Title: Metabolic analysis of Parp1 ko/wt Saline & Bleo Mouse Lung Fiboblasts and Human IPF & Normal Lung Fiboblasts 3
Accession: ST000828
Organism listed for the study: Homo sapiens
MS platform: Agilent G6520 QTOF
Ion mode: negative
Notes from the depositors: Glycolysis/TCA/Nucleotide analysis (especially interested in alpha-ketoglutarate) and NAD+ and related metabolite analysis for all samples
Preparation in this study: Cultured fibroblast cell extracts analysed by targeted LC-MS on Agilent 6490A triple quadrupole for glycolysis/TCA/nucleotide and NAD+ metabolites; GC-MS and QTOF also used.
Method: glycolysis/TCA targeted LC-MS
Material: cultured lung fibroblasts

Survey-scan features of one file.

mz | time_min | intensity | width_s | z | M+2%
251.094 | 6.46 | 9.3e2 | 18 | - | -
293.070 | 6.46 | 6.0e2 | 15 | - | -
211.066 | 6.46 | 5.6e2 | 7 | - | -
339.028 | 6.48 | 9.9e2 | 10 | - | -
149.043 | 6.48 | 9.0e2 | 13 | - | -
242.218 | 6.48 | 7.0e2 | 35 | - | -
309.169 | 6.48 | 6.9e2 | 8 | - | -
249.973 | 6.48 | 6.3e2 | 35 | - | -
785.979 | 6.48 | 5.7e2 | 17 | - | -
253.136 | 6.51 | 1.3e3 | 49 | - | -
150.933 | 6.51 | 8.9e2 | 80 | - | -
311.170 | 6.51 | 8.1e2 | 9 | - | -
152.933 | 6.53 | 6.3e2 | 35 | - | -
187.131 | 6.53 | 5.8e2 | 15 | - | -
176.991 | 6.54 | 7.0e2 | 9 | - | -
238.081 | 6.54 | 6.7e2 | 13 | - | -
121.032 | 6.56 | 1.3e3 | 27 | - | -
698.624 | 6.56 | 6.9e2 | 10 | - | -
317.119 | 6.58 | 7.3e2 | 10 | - | -
274.050 | 6.59 | 8.9e2 | 30 | - | -
269.244 | 6.59 | 7.7e2 | 52 | - | -
984.999 | 6.59 | 6.9e2 | 25 | - | -
225.078 | 6.59 | 6.5e2 | 36 | - | -
1006.983 | 6.59 | 6.4e2 | 45 | - | -
208.931 | 6.59 | 5.6e2 | 6 | - | -
481.960 | 6.59 | 5.6e2 | 23 | - | -
150.043 | 6.61 | 1.1e3 | 16 | - | -
151.047 | 6.61 | 7.2e2 | 21 | - | -
293.074 | 6.61 | 6.8e2 | 33 | - | -
417.071 | 6.63 | 7.5e2 | 21 | - | -
248.042 | 6.64 | 1.3e3 | 71 | - | -
357.930 | 6.64 | 8.8e2 | 59 | - | -
603.959 | 6.64 | 8.0e2 | 45 | - | -
92.927 | 6.64 | 6.1e2 | 19 | - | -
1008.003 | 6.66 | 9.8e2 | 34 | - | -
150.040 | 6.68 | 9.1e2 | 11 | - | -
250.038 | 6.68 | 7.3e2 | 46 | - | -
216.034 | 6.68 | 5.9e2 | 15 | - | -
151.049 | 6.69 | 8.0e2 | 21 | - | -
305.024 | 6.71 | 8.9e2 | 14 | - | -
886.548 | 6.71 | 7.5e2 | 28 | - | -
286.103 | 6.71 | 6.3e2 | 17 | - | -
142.021 | 6.71 | 5.7e2 | 13 | - | -
279.234 | 6.73 | 6.3e2 | 18 | - | -
242.174 | 6.76 | 7.8e2 | 7 | - | -
149.046 | 6.77 | 9.8e2 | 46 | - | -
305.246 | 6.77 | 7.8e2 | 23 | - | -
263.053 | 6.79 | 1.3e3 | 40 | - | -
423.088 | 6.81 | 7.0e2 | 9 | - | -
171.101 | 6.82 | 9.6e2 | 9 | - | -
311.167 | 6.82 | 7.9e2 | 28 | - | -
121.033 | 6.84 | 1.3e3 | 14 | - | -
1031.015 | 6.84 | 1.1e3 | 122 | - | -
347.009 | 6.84 | 1.0e3 | 62 | - | -
322.964 | 6.84 | 6.2e2 | 16 | - | -
757.973 | 6.84 | 5.9e2 | 8 | - | -
113.019 | 6.84 | 5.7e2 | 10 | - | -
176.988 | 6.86 | 1.2e3 | 25 | - | -
305.019 | 6.86 | 1.1e3 | 9 | - | -
603.954 | 6.86 | 7.0e2 | 5 | - | -
243.080 | 6.86 | 6.9e2 | 36 | - | -
262.060 | 6.86 | 6.8e2 | 30 | - | -
187.100 | 6.86 | 6.6e2 | 9 | - | -
387.019 | 6.86 | 6.3e2 | 5 | - | -
149.047 | 6.87 | 1.0e3 | 12 | - | -
242.171 | 6.87 | 8.8e2 | 11 | - | -
173.113 | 6.89 | 7.4e2 | 22 | - | -
138.019 | 6.89 | 6.5e2 | 29 | - | -
199.004 | 6.91 | 9.3e2 | 29 | - | -
248.042 | 6.92 | 1.3e3 | 50 | - | -
208.934 | 6.92 | 7.7e2 | 21 | - | -
307.110 | 6.92 | 5.7e2 | 6 | - | -
357.932 | 6.94 | 7.8e2 | 10 | - | -
201.032 | 6.94 | 5.8e2 | 18 | - | -
311.170 | 6.96 | 9.3e2 | 21 | - | -
149.044 | 6.96 | 8.2e2 | 10 | - | -
142.016 | 6.96 | 5.8e2 | 10 | - | -
757.979 | 6.97 | 7.7e2 | 78 | - | -
341.001 | 6.97 | 5.7e2 | 12 | - | -
176.044 | 6.99 | 1.5e3 | 252 | - | -
796.019 | 6.99 | 9.2e2 | 58 | - | -
339.033 | 6.99 | 7.2e2 | 13 | - | -
150.040 | 6.99 | 6.7e2 | 7 | - | -
418.112 | 6.99 | 6.1e2 | 7 | - | -
293.080 | 6.99 | 5.7e2 | 7 | - | -
698.621 | 6.99 | 5.6e2 | 13 | - | -
935.965 | 7.01 | 1.5e3 | 9 | - | -
121.035 | 7.01 | 1.3e3 | 9 | - | -
305.249 | 7.01 | 1.1e3 | 9 | - | -
357.928 | 7.01 | 9.4e2 | 10 | - | -
345.008 | 7.01 | 8.0e2 | 10 | - | -
208.932 | 7.01 | 7.4e2 | 10 | - | -
828.988 | 7.01 | 7.3e2 | 35 | - | -
469.945 | 7.01 | 7.3e2 | 52 | - | -
185.151 | 7.01 | 6.7e2 | 34 | - | -
1078.123 | 7.01 | 6.3e2 | 19 | - | -
429.007 | 7.01 | 6.2e2 | 22 | - | -
249.974 | 7.01 | 6.1e2 | 14 | - | -
380.986 | 7.01 | 5.7e2 | 24 | - | -
599.320 | 7.02 | 9.9e2 | 10 | - | -
